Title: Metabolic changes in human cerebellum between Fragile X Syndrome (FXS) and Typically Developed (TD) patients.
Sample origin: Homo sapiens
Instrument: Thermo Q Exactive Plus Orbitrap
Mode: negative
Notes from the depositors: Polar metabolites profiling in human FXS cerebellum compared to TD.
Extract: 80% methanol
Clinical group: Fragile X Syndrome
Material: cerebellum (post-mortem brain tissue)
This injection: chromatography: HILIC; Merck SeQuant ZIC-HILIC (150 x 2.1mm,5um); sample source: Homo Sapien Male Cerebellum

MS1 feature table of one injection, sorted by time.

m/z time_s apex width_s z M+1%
197.961 360 6.2e4 12 - -
116.034 360 4.6e4 20 - -
199.072 360 4.2e4 16 - -
144.066 360 2.3e4 7 - -
288.930 362 6.8e4 61 1 16
121.049 363 1.8e5 12 - -
245.971 363 9.0e4 13 - -
135.944 363 3.5e4 228 - -
79.956 363 3.1e4 10 - -
106.980 363 2.7e4 10 - -
198.911 363 2.6e4 7 - -
97.028 363 2.6e4 9 - -
119.034 365 1.8e5 13 - -
272.972 365 6.1e4 9 - -
264.909 365 4.5e4 11 - -
146.972 365 4.3e4 12 - -
317.019 365 3.5e4 10 - -
340.796 365 2.8e4 22 1 13
209.969 366 2.1e5 13 - -
220.976 366 1.2e5 11 - -
224.916 366 1.1e5 9 - -
346.082 366 9.8e4 10 1 10
336.080 366 3.1e4 10 - -
125.990 366 3.0e4 10 - -
134.071 366 2.6e4 12 - -
165.077 366 2.3e4 6 - -
145.051 368 2.0e5 16 - -
288.966 368 1.6e5 11 1 11
131.035 368 9.4e4 4 - -
130.040 368 9.0e4 7 - -
105.045 368 9.0e4 7 - -
147.067 368 5.8e4 16 - -
320.173 368 5.5e4 19 1 23
146.071 368 4.3e4 7 - -
144.056 368 3.6e4 7 - -
187.061 368 3.6e4 15 - -
172.062 368 3.4e4 6 - -
216.089 368 3.4e4 13 - -
210.078 368 3.3e4 6 - -
196.062 368 3.1e4 6 - -
